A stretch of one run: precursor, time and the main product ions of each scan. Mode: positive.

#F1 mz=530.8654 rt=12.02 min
90.9762 (19)
97.1036 (7)
123.0408 (9)
137.0583 (11)
158.9624 (38)
190.9186 (6)
191.0313 (6)
195.1006 (9)
197.0794 (11)
200.9512 (55)
211.0802 (7)
226.9507 (100)
231.0571 (6)
235.1363 (9)
258.9077 (11)
261.0718 (6)
326.8991 (7)
341.1599 (9)
393.1477 (6)
471.2148 (7)
511.2362 (6)
529.2585 (11)

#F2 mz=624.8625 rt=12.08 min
158.9632 (6)
216.9228 (7)
226.9491 (12)
393.9694 (4)
540.0051 (7)
558.0159 (4)
622.0292 (100)
623.0331 (18)

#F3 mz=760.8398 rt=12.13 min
137.0552 (8)
158.9632 (18)
200.9489 (8)
216.9232 (46)
218.9165 (9)
226.9507 (100)
227.9537 (8)
284.9061 (8)
293.1319 (6)
294.9355 (9)
311.1515 (12)
336.9279 (6)
352.8953 (24)
362.9251 (15)
404.9244 (6)
420.8832 (18)
421.8907 (9)
422.8838 (13)
430.9121 (15)
558.8558 (7)
757.3864 (8)
757.6205 (8)

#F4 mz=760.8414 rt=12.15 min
90.9764 (14)
95.0471 (6)
123.0424 (15)
152.0763 (6)
158.9628 (22)
200.9508 (10)
211.0968 (9)
216.9205 (19)
218.9163 (7)
226.9503 (100)
237.1128 (9)
251.1226 (9)
284.9102 (8)
294.9388 (8)
323.1366 (6)
352.8973 (23)
362.9201 (6)
363.1767 (6)
420.8759 (15)
422.8357 (7)
430.9104 (9)
757.6129 (10)

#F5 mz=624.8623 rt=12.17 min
90.9768 (5)
123.0396 (4)
158.9621 (6)
216.9221 (10)
218.9188 (5)
226.9504 (17)
477.9870 (5)
540.0083 (13)
622.0287 (100)
623.0332 (15)

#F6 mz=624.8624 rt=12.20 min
158.9637 (6)
216.9245 (7)
226.9508 (12)
455.9913 (4)
475.9943 (4)
540.0074 (13)
558.0058 (4)
622.0278 (100)
623.0317 (19)

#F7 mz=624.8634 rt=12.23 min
90.9768 (5)
158.9642 (5)
216.9217 (7)
226.9509 (11)
540.0047 (11)
622.0277 (100)
623.0278 (19)

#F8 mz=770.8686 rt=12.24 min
90.9752 (4)
123.0404 (10)
158.9629 (12)
159.0378 (5)
216.9232 (7)
218.9204 (7)
226.9518 (100)
227.9563 (6)
243.9379 (5)
294.9366 (11)
301.0027 (4)
307.1493 (4)
333.2036 (4)
336.9307 (7)
351.1850 (5)
362.9262 (26)
404.9061 (5)
430.9088 (31)
479.2625 (5)
729.5959 (4)

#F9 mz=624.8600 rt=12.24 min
216.9232 (6)
226.9510 (13)
477.9953 (5)
540.0040 (17)
622.0286 (100)
623.0331 (14)

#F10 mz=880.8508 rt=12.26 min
90.9772 (14)
158.9631 (22)
200.9525 (22)
216.9198 (15)
226.9507 (100)
237.1111 (9)
253.1030 (9)
267.1190 (11)
294.9386 (14)
336.9257 (40)
352.8979 (15)
362.9263 (20)
404.9169 (24)
410.8604 (8)
420.8817 (10)
430.9144 (23)
472.9008 (20)
478.8503 (9)
498.9046 (8)
540.8862 (19)
608.8824 (26)
877.4351 (9)

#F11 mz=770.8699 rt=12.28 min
90.9781 (7)
103.0139 (5)
153.0528 (5)
158.9630 (10)
181.0851 (7)
200.9570 (4)
216.9230 (9)
226.9502 (100)
227.9503 (5)
294.9388 (6)
295.1474 (8)
298.9677 (6)
309.1252 (7)
362.9258 (60)
430.9149 (20)
431.9142 (5)
437.1937 (5)
504.2823 (4)
529.2764 (5)
559.1992 (5)
711.6244 (6)
768.7222 (5)

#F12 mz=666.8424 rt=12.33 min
123.0411 (10)
193.0812 (6)
200.9506 (18)
201.0448 (6)
209.0734 (7)
226.9503 (100)
253.1029 (8)
294.9411 (10)
295.1532 (9)
298.9693 (8)
307.1507 (7)
327.0017 (7)
336.9231 (14)
362.9185 (7)
367.1751 (7)
381.1974 (9)
394.8865 (9)
395.2013 (9)
430.9119 (9)
663.3370 (6)
663.4291 (12)
665.3061 (15)

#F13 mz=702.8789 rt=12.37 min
123.0385 (4)
158.9620 (15)
181.0837 (6)
200.9525 (6)
226.9505 (100)
230.9842 (4)
294.9395 (8)
311.1505 (6)
362.9246 (19)
430.9101 (8)
431.9223 (4)
699.6155 (7)

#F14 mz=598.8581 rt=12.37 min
90.9771 (9)
158.9635 (20)
197.0800 (14)
200.9514 (42)
226.9516 (100)
227.9525 (7)
237.1139 (23)
281.1314 (7)
283.1177 (9)
295.1570 (8)
309.1349 (8)
311.1465 (17)
326.8969 (10)
327.1487 (9)
329.1550 (10)
336.9268 (29)
394.8885 (9)
396.1683 (7)
462.8683 (9)
595.5193 (8)
596.5988 (9)
597.3129 (28)

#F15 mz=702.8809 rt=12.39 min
90.9762 (6)
123.0430 (5)
158.9628 (16)
181.0832 (5)
200.9551 (4)
209.0768 (4)
226.9507 (100)
227.9547 (14)
294.9376 (6)
362.9245 (12)
430.9165 (12)

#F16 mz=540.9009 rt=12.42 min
64.9770 (7)
90.9731 (5)
123.0423 (14)
123.0817 (4)
125.0188 (4)
158.9625 (5)
179.0700 (5)
181.0812 (6)
193.0839 (9)
197.0816 (4)
200.9513 (100)
209.0836 (6)
237.1074 (11)
253.1032 (6)
256.2633 (8)
265.1021 (8)
267.1247 (5)
282.2734 (7)
283.2611 (5)
293.1319 (7)
311.2956 (7)
539.2467 (5)

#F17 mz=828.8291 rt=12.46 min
137.0561 (10)
158.9626 (13)
164.0809 (8)
200.9460 (8)
205.0441 (11)
209.0770 (9)
216.9220 (27)
218.9164 (8)
226.9521 (100)
294.9407 (12)
352.8975 (44)
354.8977 (9)
362.9249 (30)
383.1690 (11)
420.8818 (49)
422.8857 (20)
430.9154 (25)
488.8793 (21)
489.8851 (11)
490.8767 (8)
511.2481 (8)
556.8546 (19)

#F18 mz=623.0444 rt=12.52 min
90.9746 (21)
123.0426 (19)
158.9626 (51)
193.0859 (12)
200.9494 (8)
216.9223 (47)
218.9210 (15)
226.9519 (99)
271.1101 (9)
283.1146 (12)
321.1359 (11)
323.1436 (12)
362.9175 (9)
375.9622 (11)
393.9728 (9)
414.9728 (8)
415.9698 (15)
455.9910 (12)
475.9860 (13)
477.9860 (22)
540.0049 (100)
558.0181 (39)

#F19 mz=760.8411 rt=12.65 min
90.9779 (12)
121.0616 (5)
158.9655 (12)
159.0419 (5)
179.0696 (7)
191.0244 (5)
197.0750 (5)
200.9520 (14)
209.0813 (5)
216.9233 (41)
218.9194 (12)
226.9515 (100)
284.9072 (7)
293.1438 (5)
294.9400 (12)
336.9200 (5)
352.8963 (15)
354.8952 (17)
362.9251 (13)
420.8873 (21)
430.9094 (14)
488.8659 (8)

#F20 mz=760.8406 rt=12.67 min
90.9781 (7)
123.0405 (10)
158.9618 (17)
197.0794 (7)
200.9538 (24)
205.0463 (8)
209.0777 (9)
216.9210 (47)
218.9163 (21)
226.9509 (100)
251.1259 (9)
293.1344 (6)
294.9413 (7)
311.1491 (7)
352.8965 (50)
362.9268 (29)
420.8836 (23)
421.2172 (7)
422.8857 (11)
430.9147 (12)
488.8718 (8)
757.6528 (8)

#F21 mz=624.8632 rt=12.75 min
90.9762 (5)
123.0416 (5)
158.9662 (4)
216.9223 (5)
226.9530 (11)
477.9870 (4)
540.0054 (9)
622.0287 (100)
623.0304 (16)

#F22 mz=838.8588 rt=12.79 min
90.9744 (5)
123.0413 (5)
158.9621 (11)
193.0861 (4)
197.0778 (5)
200.9570 (7)
226.9516 (100)
227.9530 (6)
294.9401 (12)
351.1771 (5)
362.9274 (51)
363.9285 (5)
430.9126 (64)
431.9217 (6)
498.8995 (17)
499.8974 (5)
566.8741 (8)

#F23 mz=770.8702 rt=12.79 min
123.0382 (5)
158.9635 (9)
181.0876 (7)
193.0798 (7)
197.0801 (7)
200.9529 (8)
216.9209 (8)
226.9516 (100)
243.9403 (5)
293.1362 (6)
294.9355 (12)
295.1574 (9)
298.9696 (10)
323.1426 (7)
327.1367 (5)
337.2043 (5)
347.1513 (8)
362.9266 (36)
398.2249 (6)
430.9112 (38)
498.9038 (9)
768.6737 (7)

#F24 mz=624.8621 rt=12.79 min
158.9639 (5)
200.9507 (5)
216.9235 (6)
226.9506 (15)
540.0063 (8)
622.0276 (100)
623.0323 (15)

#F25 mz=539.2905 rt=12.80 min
64.9778 (13)
123.0428 (16)
125.0211 (13)
137.0538 (6)
179.0669 (8)
181.0538 (6)
181.0842 (7)
191.0661 (6)
195.0956 (10)
198.0847 (6)
200.9517 (100)
201.9566 (7)
221.1148 (6)
233.1139 (6)
251.1232 (7)
282.2804 (8)
293.1363 (10)
295.1519 (8)
311.2971 (15)
423.1943 (6)
537.2591 (8)
537.2977 (6)

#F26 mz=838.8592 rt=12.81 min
90.9757 (8)
123.0415 (4)
158.9626 (11)
200.9501 (9)
216.9212 (11)
226.9503 (100)
294.9327 (5)
336.9287 (11)
362.9278 (54)
430.9122 (54)
431.9175 (5)
498.8984 (17)
566.8876 (8)
634.8732 (4)

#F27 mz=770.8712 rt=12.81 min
90.9773 (7)
123.0415 (13)
158.9641 (17)
200.9503 (6)
216.9317 (6)
226.9501 (100)
227.9516 (8)
251.1215 (4)
277.1126 (5)
282.9780 (4)
294.9344 (8)
336.9214 (7)
362.9271 (45)
364.9360 (4)
430.9140 (29)
530.8681 (4)
640.8453 (5)
711.6987 (5)
767.7110 (7)

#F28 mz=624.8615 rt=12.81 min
200.9507 (4)
216.9220 (6)
226.9512 (12)
477.9892 (5)
540.0059 (12)
622.0281 (100)
623.0313 (23)

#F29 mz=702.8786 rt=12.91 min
90.9760 (8)
158.9637 (24)
226.9508 (100)
227.9522 (9)
294.9363 (6)
295.1526 (4)
362.9245 (19)
430.9121 (5)
699.6257 (5)

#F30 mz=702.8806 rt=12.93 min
90.9751 (9)
123.0419 (4)
158.9645 (16)
226.9506 (100)
294.9357 (5)
362.9262 (19)
430.9138 (6)

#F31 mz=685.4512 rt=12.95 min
90.9764 (35)
103.0118 (18)
123.0427 (56)
132.9851 (25)
137.0564 (29)
158.9614 (68)
159.0377 (20)
163.0742 (19)
181.0863 (38)
200.9583 (24)
207.0961 (18)
216.9219 (76)
218.9222 (21)
226.9524 (100)
237.1107 (23)
249.1090 (22)
252.1413 (19)
253.1399 (21)
283.1069 (24)
362.9263 (21)
410.8581 (18)
683.6281 (43)

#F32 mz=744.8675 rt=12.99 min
83.0597 (27)
193.0880 (9)
195.0934 (8)
200.9527 (100)
209.0751 (8)
216.9196 (7)
218.9155 (6)
226.9493 (41)
237.1087 (6)
268.9426 (7)
270.9739 (6)
310.9304 (6)
336.9260 (58)
337.9396 (7)
339.1540 (7)
404.9111 (27)
472.9029 (9)
511.2609 (6)
540.8903 (6)
609.3014 (8)
741.6256 (6)
742.6802 (8)

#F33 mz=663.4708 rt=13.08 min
90.9754 (27)
103.0139 (7)
158.9631 (50)
193.0831 (8)
200.9525 (64)
209.0765 (8)
216.9173 (8)
226.9505 (92)
252.8758 (24)
253.8778 (6)
307.1093 (6)
320.8685 (12)
362.9309 (6)
383.1436 (6)
439.2012 (29)
440.2046 (10)
495.2661 (100)
496.2698 (43)
497.2730 (9)
551.3278 (53)
552.3387 (14)
607.3931 (11)

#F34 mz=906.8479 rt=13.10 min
90.9754 (9)
158.9647 (13)
200.9502 (8)
216.9247 (5)
226.9504 (69)
239.9976 (5)
294.9378 (6)
336.9256 (11)
362.9267 (80)
363.9237 (5)
427.8786 (5)
430.9148 (100)
463.1905 (5)
472.9017 (6)
498.8981 (24)
499.9079 (8)
540.8865 (6)
566.8896 (24)
634.8784 (16)
702.8513 (7)

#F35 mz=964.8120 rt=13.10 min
90.9745 (7)
158.9631 (23)
200.9513 (12)
226.9506 (100)
294.9368 (10)
336.9280 (10)
352.8982 (20)
362.9218 (17)
404.9159 (7)
420.8889 (26)
430.9109 (16)
488.8790 (21)
489.8930 (9)
498.9062 (8)
540.8869 (9)
556.8552 (17)
566.8874 (8)
608.8908 (8)
624.8674 (17)
626.8478 (11)
692.8370 (12)
760.8378 (7)

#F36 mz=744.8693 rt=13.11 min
83.0606 (26)
158.9644 (5)
200.9509 (36)
226.9497 (21)
231.0581 (5)
253.1054 (4)
336.9263 (100)
362.9233 (7)
404.9147 (58)
405.9229 (4)
430.9157 (11)
472.9014 (49)
473.9000 (4)
540.8896 (33)
541.8901 (6)
608.8734 (21)
702.8577 (4)

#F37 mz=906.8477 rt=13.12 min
158.9609 (12)
200.9509 (6)
226.9506 (100)
294.9405 (17)
336.9286 (5)
362.9251 (83)
363.9236 (6)
377.0597 (5)
404.9091 (5)
430.9126 (87)
498.8995 (50)
566.8906 (37)
567.8864 (5)
634.8718 (23)
702.8596 (7)

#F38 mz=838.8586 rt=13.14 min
158.9629 (9)
226.9510 (99)
294.9355 (20)
362.9271 (95)
404.9163 (4)
430.9129 (100)
431.9116 (5)
498.9026 (15)
566.8867 (19)
634.8749 (11)
702.8676 (6)

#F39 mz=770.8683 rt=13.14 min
90.9753 (8)
158.9651 (9)
226.9513 (100)
227.9572 (6)
294.9419 (7)
362.9264 (50)
430.9150 (30)
566.8774 (5)

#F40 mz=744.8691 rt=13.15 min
83.0611 (13)
90.9746 (5)
158.9627 (9)
200.9519 (100)
226.9502 (29)
268.9398 (4)
336.9251 (83)
337.9294 (4)
362.9283 (6)
378.9156 (4)
404.9127 (44)
472.9013 (24)
540.8931 (8)
582.8824 (6)

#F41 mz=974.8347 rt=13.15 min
158.9615 (12)
200.9540 (6)
226.9505 (59)
228.9564 (4)
362.9253 (37)
430.9136 (100)
431.9162 (7)
498.8988 (35)
566.8888 (42)
567.8858 (4)
634.8765 (13)
702.8618 (20)
770.8544 (8)
838.8483 (5)

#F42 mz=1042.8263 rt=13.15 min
158.9641 (22)
226.9517 (79)
336.9264 (7)
362.9247 (43)
381.1935 (5)
430.9136 (100)
498.9019 (79)
499.9073 (10)
566.8889 (57)
634.8746 (54)
635.8678 (9)
636.8786 (5)
650.8730 (4)
702.8614 (56)
703.8799 (8)
770.8511 (19)
771.8686 (7)
838.8423 (7)
906.8302 (9)
907.8319 (8)

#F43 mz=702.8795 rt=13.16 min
90.9751 (4)
158.9635 (11)
226.9511 (100)
227.9548 (5)
294.9375 (8)
362.9236 (20)
430.9123 (12)

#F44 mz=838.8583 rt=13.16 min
90.9765 (5)
158.9634 (13)
226.9510 (94)
294.9382 (12)
362.9263 (87)
363.9281 (6)
430.9130 (100)
431.9174 (6)
498.9023 (23)
566.8889 (14)
634.8712 (4)

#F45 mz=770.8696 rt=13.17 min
158.9639 (14)
226.9511 (100)
227.9538 (4)
294.9399 (7)
362.9269 (34)
430.9116 (30)
498.9051 (4)

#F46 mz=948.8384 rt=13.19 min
90.9746 (11)
158.9635 (13)
200.9535 (17)
226.9504 (53)
283.1150 (5)
336.9279 (59)
337.9431 (6)
362.9262 (14)
404.9173 (62)
430.9191 (7)
472.9035 (100)
540.8869 (82)
542.8875 (9)
608.8726 (61)
634.8741 (10)
676.8614 (24)
744.8483 (16)
812.8212 (6)
812.8615 (5)
854.8315 (6)

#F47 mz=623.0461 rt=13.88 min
269.9367 (4)
289.9424 (4)
331.9556 (9)
351.9588 (4)
353.9579 (4)
393.9702 (13)
395.9654 (5)
413.9786 (10)
415.9718 (11)
455.9858 (15)
457.9824 (5)
475.9929 (18)
477.9882 (34)
478.9841 (5)
540.0045 (100)
541.0096 (9)
558.0176 (35)

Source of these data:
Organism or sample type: Homo sapiens
MS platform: maXis
Preparation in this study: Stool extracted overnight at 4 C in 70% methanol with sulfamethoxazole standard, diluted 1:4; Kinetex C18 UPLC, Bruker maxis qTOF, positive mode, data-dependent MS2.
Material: feces
Clinical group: Crohn's disease
Title: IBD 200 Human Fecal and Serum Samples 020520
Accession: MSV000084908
